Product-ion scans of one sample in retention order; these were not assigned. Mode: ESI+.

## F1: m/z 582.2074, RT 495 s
|mass/charge|relative abundance|
|:-:|:-:|
|226.9467|100|
|184.8870|47|
|158.9653|41|
|283.9941|36|
|243.1191|35|
|571.1915|34|
|505.3300|33|
|242.9236|30|
|505.2847|30|
|579.4014|30|
|122.1015|30|
|185.8870|29|
|252.8978|29|
|247.2014|28|
|311.3479|28|
|215.2492|28|
|315.1028|28|
|517.4370|28|
|310.2006|27|
|367.9434|27|
|422.8249|27|
|252.9642|26|
|244.8445|26|
|233.1106|25|
|344.1481|25|
|509.2614|25|
|393.1638|24|
|221.2354|24|

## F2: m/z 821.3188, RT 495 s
|mass/charge|relative abundance|
|:-:|:-:|
|818.5518|100|
|787.0512|68|
|750.5539|65|
|113.1303|59|
|158.9619|53|
|121.0766|52|
|279.0950|51|
|265.1070|49|
|736.5467|49|
|735.9958|48|
|629.3933|47|
|161.1055|46|
|177.0904|46|
|293.1597|46|
|166.8576|45|
|361.2019|45|
|515.0809|45|
|99.0366|44|
|332.1514|44|
|241.0381|43|
|410.2936|42|
|817.5901|41|
|226.9468|40|
|243.9421|40|
|306.8794|40|
|708.5094|40|
|819.4498|40|
|315.2159|38|

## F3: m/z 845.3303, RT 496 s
|mass/charge|relative abundance|
|:-:|:-:|
|391.2850|100|
|777.5829|98|
|733.4847|89|
|235.0982|84|
|619.2747|77|
|261.0794|76|
|449.2072|69|
|785.5975|66|
|280.0924|63|
|778.5296|62|
|843.6243|62|
|279.0867|60|
|587.4257|60|
|184.9899|59|
|299.0985|59|
|206.1379|58|
|673.4630|57|
|388.8596|56|
|379.9161|55|
|596.8115|55|
|133.1454|53|
|226.9529|53|
|309.1288|53|
|433.2549|53|
|161.1004|52|
|252.1103|52|
|555.3208|52|
|786.5260|52|

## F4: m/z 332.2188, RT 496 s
|mass/charge|relative abundance|
|:-:|:-:|
|240.2686|100|
|219.9820|44|
|170.0971|41|
|216.2285|40|
|241.2699|38|
|250.1611|36|
|330.2932|36|
|276.1238|35|
|124.0201|34|
|256.1078|24|
|249.0338|5|

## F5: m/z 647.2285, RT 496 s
|mass/charge|relative abundance|
|:-:|:-:|
|475.2985|100|
|645.4908|72|
|133.9689|69|
|258.2047|67|
|184.9872|62|
|193.0423|59|
|226.9510|59|
|538.7632|57|
|137.0130|56|
|603.3409|53|
|211.0591|51|
|291.1133|48|
|489.4002|48|
|155.0674|47|
|264.1228|47|
|441.2907|47|
|603.4535|47|
|167.0736|45|
|387.1347|45|
|138.0119|44|
|216.9314|44|
|239.0123|44|
|471.1083|44|
|644.4265|44|
|107.9743|43|
|174.1180|43|
|281.1420|43|
|535.3235|43|

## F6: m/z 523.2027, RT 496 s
|mass/charge|relative abundance|
|:-:|:-:|
|371.1615|100|
|323.2263|94|
|456.1679|90|
|520.2823|90|
|182.8946|88|
|129.9833|87|
|521.2773|87|
|441.3437|83|
|505.3463|83|
|520.3685|83|
|135.1158|81|
|175.9475|79|
|520.8227|79|
|463.1959|77|
|278.0776|75|
|298.3451|73|
|310.1189|73|
|268.2914|71|
|357.1346|71|
|283.2625|65|
|414.1473|65|
|483.3020|65|
|517.8971|62|
|130.0664|60|
|170.9568|60|
|174.0177|60|
|521.3250|60|
|266.2416|58|

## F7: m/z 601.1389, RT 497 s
|mass/charge|relative abundance|
|:-:|:-:|
|599.4016|100|
|598.4079|55|
|255.1174|41|
|146.9815|40|
|375.2508|38|
|265.9656|34|
|226.1222|33|
|387.3253|33|
|459.2209|33|
|230.1172|31|
|535.0399|31|
|289.1886|30|
|596.7706|30|
|597.9186|30|
|432.2432|30|
|527.3199|29|
|506.3579|28|
|226.9460|27|
|516.2498|27|
|192.0778|26|
|222.9490|26|
|333.0614|26|
|153.0905|25|
|371.1598|25|
|409.1401|25|
|582.7636|25|
|599.3121|25|
|365.2216|25|

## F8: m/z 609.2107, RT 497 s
|mass/charge|relative abundance|
|:-:|:-:|
|607.4152|100|
|441.2260|84|
|577.8301|71|
|327.6785|70|
|525.2971|67|
|282.2635|66|
|582.3889|63|
|607.4519|63|
|348.7888|62|
|258.1399|61|
|310.3078|59|
|332.4043|59|
|337.1711|59|
|231.1176|57|
|200.9411|54|
|336.8204|54|
|346.3806|54|
|482.8514|54|
|161.0595|53|
|216.1312|53|
|217.1170|53|
|219.1348|53|
|228.9563|53|
|336.1810|53|
|442.3651|53|
|606.9363|53|
|105.0368|51|
|299.0516|51|

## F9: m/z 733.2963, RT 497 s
|mass/charge|relative abundance|
|:-:|:-:|
|250.1403|100|
|649.3849|76|
|582.8597|71|
|117.0672|67|
|730.5173|67|
|158.9573|66|
|133.9823|63|
|667.1295|62|
|253.0710|61|
|605.0745|60|
|428.2841|59|
|458.3342|59|
|641.0135|57|
|133.0669|56|
|252.8938|56|
|163.1094|54|
|226.9520|54|
|648.2598|54|
|260.9519|51|
|479.2457|51|
|731.2172|51|
|251.1244|50|
|161.0595|49|
|184.8539|49|
|258.9944|49|
|646.7202|49|
|707.5327|49|
|663.6743|48|

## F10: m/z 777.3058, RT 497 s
|mass/charge|relative abundance|
|:-:|:-:|
|775.5400|100|
|496.2603|48|
|129.9878|47|
|442.2915|44|
|285.8072|43|
|158.9724|42|
|583.8788|40|
|127.1489|38|
|707.4797|37|
|476.9871|35|
|663.3984|35|
|727.0146|35|
|761.9192|35|
|223.1571|35|
|230.9875|35|
|251.0898|35|
|775.6072|35|
|396.7514|34|
|369.1954|33|
|295.1249|31|
|118.0620|31|
|394.2498|31|
|775.7654|31|
|268.0735|30|
|643.6112|30|
|709.3497|30|
|709.4557|30|
|713.4398|30|

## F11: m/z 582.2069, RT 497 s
|mass/charge|relative abundance|
|:-:|:-:|
|365.2213|100|
|177.0103|95|
|507.2989|88|
|497.2761|87|
|579.3353|85|
|181.1546|82|
|450.2270|80|
|574.1664|80|
|174.9352|75|
|242.9259|73|
|178.9167|72|
|410.1713|72|
|315.1088|65|
|459.3574|65|
|566.2676|63|
|570.7331|63|
|240.0896|60|
|429.3186|60|
|527.3793|60|
|539.4685|60|
|170.9282|58|
|226.9490|58|
|247.1004|58|
|252.8653|58|
|495.1879|58|
|242.8515|57|
|498.2885|55|
|575.1016|53|

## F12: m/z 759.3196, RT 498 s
|mass/charge|relative abundance|
|:-:|:-:|
|647.4456|100|
|535.3226|46|
|648.4531|42|
|423.1968|22|
|405.1881|15|
|536.3204|11|
|517.3197|11|
|650.4391|8|
|226.9479|7|
|518.3161|7|
|756.5180|7|
|371.1595|6|
|424.1991|6|
|649.4591|6|
|523.8153|6|
|585.3990|6|
|537.3383|5|
|751.6345|5|
|265.9556|5|
|663.1407|5|
|255.9794|5|
|425.7503|5|
|294.1715|5|
|483.1397|5|
|587.1821|5|
|696.2587|5|
|757.5262|5|
|164.0766|5|

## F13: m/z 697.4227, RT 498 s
|mass/charge|relative abundance|
|:-:|:-:|
|360.3219|100|
|361.3289|35|
|655.3112|13|
|653.3188|12|
|311.2899|10|
|654.3200|9|
|637.2784|8|
|362.3310|7|
|157.1930|5|
|360.1843|5|
|656.3228|5|
|220.0933|4|
|532.8503|4|
|197.9671|4|
|329.7929|4|
|334.0717|4|
|639.2846|4|
|695.3687|4|
|286.1470|4|
|309.2851|4|
|655.3657|4|
|660.9847|4|
|136.1239|4|
|312.3026|4|
|332.1392|4|
|361.1561|4|
|434.1236|3|
|695.4439|3|

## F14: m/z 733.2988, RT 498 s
|mass/charge|relative abundance|
|:-:|:-:|
|158.9636|100|
|293.1706|99|
|509.1246|63|
|415.2818|60|
|197.0804|58|
|567.4661|58|
|730.5231|58|
|349.2236|56|
|134.9954|55|
|395.2698|55|
|392.2091|52|
|523.3872|52|
|731.4451|52|
|129.9877|51|
|567.8596|51|
|208.1349|50|
|265.0347|50|
|659.9157|50|
|393.3017|49|
|163.0508|48|
|177.1612|48|
|265.9524|48|
|352.8021|48|
|161.0518|47|
|226.9458|47|
|441.1684|47|
|175.0904|45|
|449.2945|45|

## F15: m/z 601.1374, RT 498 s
|mass/charge|relative abundance|
|:-:|:-:|
|579.3665|100|
|598.8883|99|
|598.4060|97|
|599.2426|96|
|598.3743|93|
|599.4229|88|
|365.2343|79|
|599.3302|78|
|282.2783|73|
|517.3715|70|
|567.4376|70|
|106.8971|69|
|129.9900|67|
|134.9977|67|
|537.4222|67|
|543.9615|67|
|107.9656|64|
|599.5165|63|
|267.1106|61|
|599.3921|61|
|264.1916|58|
|391.2676|58|
|269.8714|57|
|292.8792|57|
|429.7596|57|
|243.9509|55|
|505.3482|55|
|598.2978|55|

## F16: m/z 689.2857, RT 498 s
|mass/charge|relative abundance|
|:-:|:-:|
|653.3209|100|
|653.3336|97|
|686.4204|77|
|571.4223|64|
|197.9783|50|
|353.2857|45|
|620.9112|44|
|108.0918|38|
|489.6888|38|
|130.9926|37|
|532.3175|37|
|537.3945|37|
|632.5704|37|
|215.0906|36|
|637.2729|36|
|687.4327|36|
|265.9629|35|
|556.7922|35|
|686.9838|35|
|405.2922|34|
|619.5283|34|
|199.0130|33|
|471.4391|32|
|588.3933|32|
|621.4089|32|
|224.1809|31|
|336.2141|31|
|609.1099|31|

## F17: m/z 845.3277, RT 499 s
|mass/charge|relative abundance|
|:-:|:-:|
|233.0816|100|
|279.0904|72|
|673.4595|68|
|785.5884|58|
|371.1620|57|
|561.3392|51|
|297.0909|47|
|786.5579|47|
|843.5991|39|
|733.5076|38|
|195.0794|37|
|537.3530|35|
|562.3099|34|
|783.5697|34|
|224.0110|33|
|465.2539|33|
|269.0938|32|
|621.3589|32|
|759.5827|32|
|108.0793|32|
|205.0897|31|
|280.0923|30|
|343.1063|30|
|417.2987|30|
|784.4924|30|
|150.0593|29|
|235.0923|29|
|627.4050|29|

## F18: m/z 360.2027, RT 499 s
|mass/charge|relative abundance|
|:-:|:-:|
|158.9642|100|
|268.1227|48|
|123.1483|45|
|144.0743|41|
|240.2846|41|
|226.9511|38|
|302.1627|35|
|269.3004|29|
|358.1518|29|
|357.2709|25|
|223.1369|23|
|345.1566|22|
|307.1512|19|
|120.0112|4|
|340.0525|4|

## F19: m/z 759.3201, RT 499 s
|mass/charge|relative abundance|
|:-:|:-:|
|647.4475|100|
|535.3215|37|
|648.4510|31|
|423.1985|31|
|536.3268|14|
|311.0799|9|
|649.4518|9|
|517.3190|8|
|293.0622|8|
|226.9518|8|
|405.1914|7|
|424.2035|6|
|757.5287|6|
|646.2665|5|
|537.3322|5|
|181.0492|5|
|650.4658|4|
|267.3183|4|
|288.1547|4|
|218.0408|4|
|260.1281|4|
|519.3671|4|
|533.0405|4|
|361.7920|4|
|757.4617|4|
|363.1864|4|
|622.3375|4|
|685.0939|4|

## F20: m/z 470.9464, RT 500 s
|mass/charge|relative abundance|
|:-:|:-:|
|116.0539|100|
|172.1144|95|
|117.0509|39|
|175.0225|23|
|469.3896|22|
|128.1467|21|
|294.0121|19|
|106.8707|19|
|158.9710|19|
|190.8721|19|
|204.0872|18|
|183.1186|17|
|241.9101|17|
|423.3691|16|
|133.0971|15|
|173.1171|15|
|184.8950|15|
|270.0358|15|
|286.0436|14|
|469.1402|14|
|429.3156|12|
|442.2156|12|
|469.2967|12|
|159.8271|10|
|349.0946|8|
|185.2118|8|

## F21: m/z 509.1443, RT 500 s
|mass/charge|relative abundance|
|:-:|:-:|
|506.3272|100|
|507.3306|84|
|152.1099|69|
|486.3797|69|
|240.0903|68|
|465.1611|68|
|506.3743|68|
|172.1251|61|
|394.0929|61|
|500.8968|59|
|148.9866|57|
|381.1389|56|
|474.9692|51|
|248.8657|49|
|343.0079|49|
|438.2443|49|
|440.7645|49|
|506.2832|49|
|462.3366|47|
|124.0732|45|
|413.4075|45|
|507.4392|45|
|272.8000|44|
|374.1769|44|
|371.1528|43|
|421.2219|41|
|319.0009|39|
|368.0768|37|

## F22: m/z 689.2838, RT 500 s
|mass/charge|relative abundance|
|:-:|:-:|
|685.4360|100|
|653.3217|93|
|686.8304|90|
|686.4392|84|
|686.9670|81|
|158.9640|79|
|562.2742|77|
|360.3155|74|
|637.2666|71|
|227.1895|69|
|621.3771|67|
|213.0094|66|
|226.9586|64|
|656.3387|64|
|497.2908|63|
|307.1652|60|
|387.1892|60|
|519.4578|60|
|573.4147|59|
|606.4084|59|
|685.4869|59|
|687.4420|59|
|217.1600|57|
|291.1524|56|
|685.4725|56|
|177.0108|54|
|383.2595|54|
|566.9656|54|

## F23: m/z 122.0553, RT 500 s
|mass/charge|relative abundance|
|:-:|:-:|
|107.0717|100|
|106.0659|85|
|120.0794|53|

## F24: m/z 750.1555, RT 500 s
|mass/charge|relative abundance|
|:-:|:-:|
|709.3831|100|
|711.3824|46|
|710.3860|42|
|693.3513|22|
|712.3823|17|
|695.3482|12|
|694.3529|12|
|251.0902|7|
|331.1439|5|
|696.3544|5|
|487.1822|4|
|631.4241|4|
|387.2103|4|
|713.3851|3|
|655.3196|3|
|653.3174|3|
|654.3203|3|
|441.2969|3|
|521.2228|3|
|333.0655|3|
|747.4974|2|
|632.4307|2|
|471.1546|2|
|748.5140|2|
|522.2330|2|

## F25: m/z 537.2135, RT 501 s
|mass/charge|relative abundance|
|:-:|:-:|
|169.0813|100|
|371.1638|85|
|158.9631|74|
|310.8289|69|
|400.1899|69|
|471.4763|67|
|490.2908|67|
|179.1013|62|
|427.1790|62|
|184.8952|61|
|534.3337|61|
|369.2010|59|
|233.2660|57|
|366.1213|57|
|320.1081|56|
|357.2567|56|
|197.9775|54|
|298.1257|54|
|529.2117|52|
|186.0745|51|
|491.3005|51|
|535.3049|51|
|505.3130|48|
|126.0209|46|
|484.3550|46|
|495.2833|46|
|535.3740|44|
|318.7776|43|

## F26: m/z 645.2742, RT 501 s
|mass/charge|relative abundance|
|:-:|:-:|
|642.4317|100|
|121.0146|44|
|643.4406|44|
|371.1602|44|
|573.1586|40|
|171.0178|40|
|318.8487|37|
|158.9675|34|
|347.1806|33|
|643.5942|33|
|137.0095|32|
|511.6005|32|
|559.2119|32|
|391.2871|31|
|300.1635|30|
|312.2481|29|
|596.5936|29|
|603.4140|29|
|211.0623|29|
|225.0830|29|
|145.1037|28|
|180.1336|28|
|197.9851|28|
|306.2073|28|
|575.3526|28|
|232.8831|28|
|393.3118|28|
|442.3087|28|

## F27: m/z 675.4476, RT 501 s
|mass/charge|relative abundance|
|:-:|:-:|
|191.1751|100|
|338.3390|97|
|125.1332|91|
|333.1974|88|
|599.3288|86|
|97.0994|85|
|211.0929|85|
|404.8218|85|
|673.7798|85|
|158.9606|83|
|371.1595|81|
|320.8663|79|
|184.1735|78|
|296.8247|78|
|642.4170|78|
|233.2508|76|
|339.1492|76|
|97.0621|74|
|105.0720|74|
|153.1626|74|
|233.0897|74|
|239.0974|74|
|128.1028|72|
|142.1176|72|
|193.0371|71|
|252.0980|71|
|263.1537|71|
|335.2642|71|

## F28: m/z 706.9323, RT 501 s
|mass/charge|relative abundance|
|:-:|:-:|
|704.5095|100|
|357.0573|54|
|591.3979|46|
|703.5137|46|
|109.1046|45|
|447.9439|39|
|243.9380|36|
|703.6398|36|
|672.4330|34|
|252.8982|33|
|353.8153|33|
|367.1388|33|
|541.3820|32|
|567.8723|32|
|122.1039|31|
|129.9871|30|
|563.3755|30|
|604.4069|30|
|695.3472|30|
|705.0765|30|
|265.9559|30|
|387.9855|29|
|620.9196|29|
|170.0247|28|
|226.9503|28|
|537.7483|28|
|176.9609|28|
|266.9969|28|

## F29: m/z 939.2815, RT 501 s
|mass/charge|relative abundance|
|:-:|:-:|
|661.4112|100|
|937.6650|74|
|415.1869|72|
|219.1731|69|
|301.1853|64|
|307.0842|63|
|528.3013|55|
|831.5923|55|
|880.6754|51|
|583.3592|50|
|719.4445|48|
|346.1696|47|
|374.1563|47|
|662.4128|46|
|226.9496|46|
|302.1634|44|
|925.7714|42|
|414.2830|41|
|437.1419|41|
|463.2924|40|
|919.9172|40|
|128.9580|39|
|133.9875|39|
|217.0978|39|
|444.2531|39|
|318.1774|38|
|365.2041|38|
|534.3383|38|

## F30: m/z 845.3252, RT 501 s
|mass/charge|relative abundance|
|:-:|:-:|
|279.0854|100|
|297.0885|99|
|235.0979|85|
|226.9482|64|
|734.4980|57|
|207.0921|56|
|843.6083|52|
|786.6010|51|
|280.0800|47|
|177.0960|46|
|261.0786|46|
|277.0808|42|
|550.4967|41|
|733.4689|41|
|195.0777|38|
|509.2443|38|
|285.0420|37|
|357.1589|37|
|592.3815|37|
|143.0849|36|
|618.4226|36|
|661.3569|36|
|224.9248|35|
|233.1565|34|
|561.3368|34|
|633.4402|34|
|189.0884|34|
|219.1742|34|

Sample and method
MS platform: maXis
Material: natural product library compound MLS001140379
Method: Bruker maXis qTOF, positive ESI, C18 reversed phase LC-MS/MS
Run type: standard
Project: NIH Natural Products Library
